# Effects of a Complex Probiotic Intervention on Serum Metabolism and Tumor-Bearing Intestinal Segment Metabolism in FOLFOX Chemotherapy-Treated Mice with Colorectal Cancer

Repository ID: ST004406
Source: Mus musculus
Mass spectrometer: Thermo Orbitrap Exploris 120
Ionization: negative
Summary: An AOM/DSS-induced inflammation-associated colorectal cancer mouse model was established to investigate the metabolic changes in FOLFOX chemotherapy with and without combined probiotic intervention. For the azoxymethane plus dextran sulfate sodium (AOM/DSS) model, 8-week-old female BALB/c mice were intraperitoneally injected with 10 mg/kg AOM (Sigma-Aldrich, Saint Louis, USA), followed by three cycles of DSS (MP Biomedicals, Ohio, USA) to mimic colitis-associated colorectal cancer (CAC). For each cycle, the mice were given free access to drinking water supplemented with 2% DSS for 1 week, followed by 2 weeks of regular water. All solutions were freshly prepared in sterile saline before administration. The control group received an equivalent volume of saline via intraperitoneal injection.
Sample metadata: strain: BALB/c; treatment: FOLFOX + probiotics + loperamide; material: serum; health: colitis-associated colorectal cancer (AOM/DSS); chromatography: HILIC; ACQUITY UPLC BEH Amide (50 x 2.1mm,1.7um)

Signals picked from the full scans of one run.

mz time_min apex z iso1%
119.016 1.82 2.2e5 - -
145.014 1.82 2.1e5 - -
500.250 1.82 1.8e5 - -
217.002 1.83 1.9e6 - -
433.235 1.83 1.4e6 1 34
544.316 1.83 1.1e6 1 35
792.336 1.83 8.8e5 1 32
612.259 1.83 6.5e5 1 36
507.327 1.83 6.1e5 - -
664.452 1.83 5.7e5 1 41
576.284 1.83 5.1e5 - -
628.232 1.83 4.8e5 - -
75.008 1.83 4.1e5 - -
142.050 1.83 3.1e5 - -
1106.746 1.83 3.0e5 - -
680.352 1.83 2.7e5 - -
697.380 1.83 2.7e5 - -
987.674 1.83 2.6e5 - -
571.335 1.83 2.6e5 - -
628.410 1.83 2.6e5 - -
609.356 1.83 2.4e5 - -
641.413 1.83 2.3e5 - -
131.071 1.83 2.2e5 - -
162.982 1.83 1.8e5 - -
639.277 1.83 1.7e5 - -
88.040 1.83 1.6e5 - -
116.071 1.83 1.4e5 - -
1102.719 1.84 1.7e6 1 70
538.350 1.84 1.6e6 1 28
116.928 1.84 1.0e6 - -
600.328 1.84 7.8e5 - -
636.303 1.84 7.7e5 1 37
622.371 1.84 4.9e5 - -
652.455 1.84 4.7e5 - -
259.012 1.84 3.2e5 - -
912.594 1.84 2.3e5 - -
193.001 1.84 2.1e5 - -
337.237 1.84 1.9e5 - -
254.220 1.84 1.7e5 - -
283.255 1.84 1.6e5 - -
638.438 1.85 2.0e6 1 34
526.293 1.85 1.5e6 1 26
293.175 1.85 1.0e6 - -
614.395 1.85 8.5e5 1 37
409.234 1.85 6.1e5 - -
156.990 1.85 5.9e5 - -
309.146 1.85 5.5e5 - -
517.255 1.85 5.0e5 - -
1043.605 1.85 4.8e5 1 68
283.067 1.85 3.8e5 - -
478.328 1.85 3.5e5 - -
217.061 1.85 3.1e5 - -
588.258 1.85 2.7e5 - -
736.333 1.85 2.6e5 - -
329.151 1.85 2.2e5 - -
542.300 1.85 1.9e5 - -
304.235 1.85 1.9e5 - -
137.986 1.85 1.8e5 - -
251.095 1.85 1.8e5 - -
712.287 1.85 1.5e5 - -
660.347 1.87 1.9e6 1 32
636.347 1.87 1.2e6 1 34
983.643 1.87 7.8e5 1 65
676.321 1.87 7.4e5 1 36
636.420 1.87 6.3e5 1 39
608.355 1.87 6.0e5 - -
564.329 1.87 5.7e5 - -
226.082 1.87 5.4e5 - -
177.040 1.87 5.1e5 - -
652.278 1.87 4.8e5 - -
612.302 1.87 3.9e5 - -
109.040 1.87 3.8e5 - -
262.059 1.87 3.8e5 - -
78.986 1.87 3.6e5 - -
1105.678 1.87 3.1e5 - -
887.681 1.87 2.8e5 - -
928.566 1.87 2.7e5 - -
125.899 1.87 2.5e5 - -
570.334 1.87 2.4e5 - -
144.587 1.87 2.4e5 - -
628.276 1.87 2.0e5 - -
151.006 1.88 2.1e6 - -
1025.630 1.88 1.7e6 1 51
1019.606 1.88 9.7e5 1 65
253.216 1.88 8.2e5 - -
652.319 1.88 5.1e5 - -
631.337 1.88 4.9e5 - -
955.613 1.88 4.6e5 - -
161.081 1.88 4.6e5 - -
588.360 1.88 4.6e5 - -
624.423 1.88 4.6e5 - -
981.628 1.88 4.4e5 - -
537.329 1.88 3.3e5 - -
997.620 1.88 3.0e5 - -
269.247 1.88 2.9e5 - -
577.332 1.88 2.3e5 - -
641.087 1.88 1.6e5 - -
1145.678 1.89 2.0e6 1 61
1049.686 1.89 1.9e6 1 47
201.025 1.89 8.1e5 - -
277.082 1.89 6.7e5 - -
155.001 1.89 5.9e5 - -
599.368 1.89 5.7e5 - -
995.606 1.89 5.6e5 - -
156.066 1.89 5.1e5 - -
528.284 1.89 4.6e5 - -
235.973 1.89 4.2e5 - -
613.383 1.89 3.9e5 - -
327.232 1.89 2.9e5 - -
523.245 1.89 2.8e5 - -
1130.740 1.89 2.5e5 - -
541.331 1.89 2.3e5 - -
552.329 1.90 1.8e6 1 33
895.568 1.90 1.7e6 - -
1053.655 1.90 1.6e6 1 48
628.322 1.90 1.4e6 - -
502.290 1.90 1.1e6 - -
303.143 1.90 9.5e5 - -
303.232 1.90 6.9e5 - -
1099.631 1.90 6.7e5 - -
450.298 1.90 6.5e5 - -
598.371 1.90 6.2e5 - -
211.108 1.90 5.9e5 - -
708.347 1.90 4.6e5 - -
1023.636 1.90 4.2e5 - -
611.370 1.90 4.1e5 - -
624.458 1.90 3.8e5 - -
172.957 1.90 2.5e5 - -
498.260 1.90 2.4e5 - -
650.474 1.90 2.3e5 - -
1047.639 1.90 1.9e5 - -
869.550 1.91 2.0e6 1 69
664.378 1.91 1.3e6 - -
777.572 1.91 1.2e6 1 44
460.282 1.91 1.1e6 - -
552.306 1.91 9.8e5 1 35
1169.677 1.91 9.4e5 1 71
1103.663 1.91 7.5e5 - -
437.266 1.91 7.3e5 - -
959.643 1.91 6.6e5 - -
684.346 1.91 5.9e5 - -
248.092 1.91 5.5e5 - -
309.206 1.91 4.3e5 - -
97.040 1.91 4.2e5 - -
214.107 1.91 3.1e5 - -
700.320 1.91 2.8e5 - -
147.029 1.91 2.8e5 - -
466.292 1.91 2.7e5 - -
294.178 1.91 2.7e5 - -
474.261 1.91 2.1e5 - -
98.024 1.92 1.9e6 - -
594.375 1.92 1.3e6 1 35
866.552 1.92 1.3e6 - -
565.360 1.92 1.1e6 - -
284.266 1.92 9.5e5 - -
1148.697 1.92 6.8e5 - -
779.587 1.92 6.2e5 - -
610.371 1.92 5.5e5 - -
612.384 1.92 4.5e5 - -
1131.752 1.92 3.8e5 - -
775.557 1.92 3.6e5 - -
101.061 1.93 2.1e6 - -
1079.669 1.93 1.5e6 1 65
101.173 1.93 1.1e6 - -
674.386 1.93 6.4e5 - -
73.029 1.93 6.1e5 - -
221.389 1.94 1.8e6 - -
98.729 1.94 1.4e6 - -
297.206 1.94 3.4e5 - -
600.328 1.95 1.9e6 1 36
96.837 1.95 1.8e6 - -
869.511 1.95 1.3e6 - -
854.495 1.95 1.2e6 - -
214.021 1.95 1.2e6 - -
544.315 1.95 7.7e5 - -
520.245 1.95 5.4e5 - -
1089.701 1.95 5.3e5 - -
95.503 1.96 1.6e6 - -
97.946 1.96 1.3e6 - -
123.901 1.96 8.2e5 - -
499.245 1.96 6.8e5 - -
830.494 1.98 2.0e6 - -
782.495 1.98 1.9e6 1 41
1063.690 1.98 1.4e6 - -
806.494 1.98 1.1e6 - -
249.087 1.98 8.5e5 - -
144.587 1.98 4.9e5 - -
119.298 1.99 1.2e6 - -
564.329 1.99 8.7e5 1 41
1071.659 1.99 8.3e5 - -
494.322 1.99 7.8e5 - -
119.409 1.99 7.0e5 - -
191.019 1.99 4.5e5 - -
537.329 2.00 1.7e6 - -
116.631 2.00 1.3e6 - -
845.513 2.00 1.3e6 - -
409.234 2.00 9.6e5 - -
646.357 2.00 7.1e5 1 40
138.587 2.00 6.9e5 - -
116.742 2.00 6.9e5 - -
660.348 2.00 5.5e5 - -
781.497 2.00 3.8e5 - -
75.008 2.00 2.8e5 - -
636.346 2.01 1.8e6 1 33
1047.657 2.01 1.8e6 1 61
256.235 2.01 1.6e6 - -
92.837 2.01 1.5e6 - -
652.320 2.01 1.1e6 1 40
568.394 2.01 1.0e6 - -
1035.656 2.01 8.2e5 - -
999.637 2.01 8.0e5 1 57
103.035 2.01 7.0e5 - -
133.050 2.01 6.2e5 - -
219.174 2.01 5.6e5 - -
88.004 2.01 2.0e5 - -
821.514 2.02 1.7e6 - -
119.034 2.02 1.4e6 - -
117.055 2.02 1.1e6 - -
498.261 2.02 9.7e5 - -
109.040 2.02 5.3e5 - -
106.041 2.02 4.7e5 - -
158.081 2.02 4.0e5 - -
812.533 2.02 3.6e5 - -
85.029 2.02 3.3e5 - -
121.029 2.02 2.1e5 - -
151.060 2.03 1.1e6 - -
395.099 2.03 9.1e5 - -
528.284 2.03 8.3e5 1 46
186.113 2.03 5.3e5 - -
132.867 2.03 3.3e5 - -
155.001 2.03 3.1e5 - -
947.605 2.04 1.5e6 1 56
582.339 2.04 1.4e6 - -
570.339 2.04 1.3e6 - -
171.027 2.04 7.8e5 - -
247.012 2.04 4.3e5 - -
275.057 2.04 3.8e5 - -
247.062 2.04 2.5e5 - -
606.339 2.04 2.3e5 - -
588.259 2.04 2.1e5 - -
294.178 2.04 1.7e5 - -
249.078 2.05 1.4e6 - -
267.072 2.05 9.2e5 - -
588.290 2.05 9.1e5 - -
561.254 2.05 8.1e5 - -
516.321 2.05 8.1e5 - -
543.339 2.05 7.8e5 - -
534.236 2.05 6.7e5 - -
502.268 2.05 6.0e5 - -
577.228 2.05 5.7e5 - -
248.081 2.05 3.3e5 - -
241.092 2.05 2.3e5 - -
474.261 2.06 1.5e6 1 27
610.370 2.06 1.5e6 1 33
537.254 2.06 9.7e5 - -
514.282 2.06 8.1e5 - -
464.313 2.06 5.9e5 - -
553.229 2.06 5.6e5 - -
277.023 2.06 4.7e5 - -
632.354 2.06 4.6e5 1 47
510.235 2.06 4.2e5 - -
628.380 2.06 3.6e5 - -
580.265 2.06 3.4e5 - -
656.355 2.06 2.0e5 - -
631.250 2.06 1.5e5 - -
450.261 2.07 1.3e6 - -
288.985 2.07 2.7e5 - -
235.972 2.07 2.3e5 - -
252.979 2.07 2.1e5 - -
923.500 2.07 2.1e5 - -
901.541 2.09 2.0e6 1 52
291.056 2.09 1.1e6 1 27
270.974 2.09 6.0e5 - -
114.024 2.09 3.6e5 - -
174.001 2.09 3.2e5 - -
162.956 2.09 2.5e5 - -
219.009 2.09 2.3e5 - -
326.004 2.09 2.2e5 - -
279.998 2.09 1.8e5 - -
615.277 2.09 1.7e5 - -
269.086 2.09 1.5e5 - -
295.227 2.09 1.5e5 - -
419.047 2.09 1.3e5 - -
115.020 2.10 1.5e6 - -
672.349 2.10 1.4e6 1 39
199.804 2.10 1.3e6 - -
179.055 2.10 1.1e6 - -
71.013 2.10 1.1e6 - -
397.071 2.10 4.2e5 - -
448.178 2.10 4.2e5 - -
201.801 2.10 3.7e5 - -
297.206 2.10 3.4e5 - -
542.344 2.10 3.3e5 - -
600.349 2.10 3.1e5 - -
263.058 2.10 3.0e5 - -
257.818 2.10 3.0e5 - -
642.340 2.10 2.8e5 - -
791.589 2.10 2.8e5 - -
874.614 2.10 2.7e5 1 63
925.745 2.10 2.5e5 - -
584.324 2.10 2.2e5 - -
148.979 2.10 2.1e5 - -
172.018 2.10 1.8e5 - -
162.939 2.10 1.3e5 - -
144.066 2.11 1.5e6 - -
295.190 2.11 7.0e5 - -
447.092 2.11 6.7e5 - -
846.582 2.11 4.8e5 1 69
624.350 2.11 4.7e5 - -
146.982 2.11 3.8e5 - -
145.050 2.11 3.0e5 - -
877.540 2.12 8.0e5 1 45
330.202 2.12 7.5e5 1 13
190.051 2.12 7.5e5 - -
621.313 2.12 3.4e5 - -
119.946 2.12 2.4e5 - -
542.287 2.12 2.1e5 - -
618.339 2.13 1.7e6 1 38
295.129 2.13 1.5e6 1 15
241.216 2.13 2.3e5 - -
261.045 2.13 1.2e5 - -
581.363 2.13 1.2e5 - -
129.055 2.13 1.1e5 - -
255.086 2.13 7.6e4 - -
540.271 2.14 1.4e6 1 33
273.170 2.14 6.5e5 - -
285.206 2.14 4.9e5 - -
816.573 2.14 3.1e5 1 43
254.220 2.14 1.2e5 - -
142.050 2.14 1.1e5 - -
556.350 2.14 1.0e5 - -
171.102 2.14 8.5e4 - -
608.321 2.14 4.8e4 - -
628.381 2.15 1.8e6 1 32
601.345 2.15 5.4e5 - -
574.326 2.15 3.9e5 - -
187.001 2.15 1.9e5 - -
241.092 2.15 1.4e5 - -
247.062 2.15 1.4e5 - -
395.097 2.15 8.6e4 - -
121.944 2.15 8.2e4 - -
516.271 2.16 1.8e6 1 29
249.078 2.16 1.4e6 1 8
151.061 2.16 6.0e5 - -
111.019 2.16 4.2e5 - -
248.081 2.16 3.4e5 - -
568.360 2.16 2.5e5 - -
297.242 2.16 1.9e5 - -
641.088 2.16 1.8e5 1 42
619.455 2.16 1.7e5 1 44
99.008 2.16 1.2e5 - -
683.099 2.16 1.2e5 - -
309.279 2.16 9.7e4 - -
75.008 2.16 7.9e4 - -
85.029 2.16 7.5e4 - -
179.988 2.16 7.1e4 - -
220.178 2.16 6.1e4 - -
114.936 2.16 4.9e4 - -
594.339 2.17 1.2e6 1 28
296.072 2.17 4.9e5 - -
624.350 2.17 4.7e5 1 35
222.076 2.17 3.0e5 - -
844.604 2.17 2.7e5 1 39
131.071 2.17 2.1e5 - -
269.053 2.17 1.8e5 - -
818.587 2.17 1.7e5 - -
121.029 2.17 1.3e5 - -
213.016 2.17 1.0e5 - -
222.010 2.17 1.0e5 - -
658.333 2.17 9.9e4 - -
233.077 2.17 9.8e4 - -
597.312 2.17 9.7e4 - -
841.576 2.17 9.6e4 1 65
133.031 2.17 7.9e4 - -
868.604 2.17 7.7e4 - -
167.061 2.17 6.1e4 - -
271.050 2.17 5.7e4 - -
872.690 2.17 5.3e4 - -
871.532 2.17 4.5e4 - -
249.987 2.17 3.7e4 - -
155.009 2.19 1.9e6 1 7
239.986 2.19 7.9e5 - -
216.980 2.19 5.8e5 - -
389.289 2.19 1.2e5 - -
311.185 2.19 1.0e5 - -
186.087 2.19 9.8e4 - -
311.221 2.19 5.0e4 - -
300.066 2.19 4.9e4 - -
172.030 2.19 3.9e4 - -
570.339 2.20 2.1e6 1 34
283.190 2.20 1.0e6 1 18
445.076 2.20 6.9e5 1 23
600.350 2.20 5.9e5 - -
147.066 2.20 4.5e5 - -
215.053 2.20 4.2e5 - -
245.083 2.20 4.0e5 - -
443.255 2.20 2.2e5 - -
511.326 2.20 2.1e5 - -
546.295 2.20 1.9e5 - -
508.072 2.20 1.9e5 - -
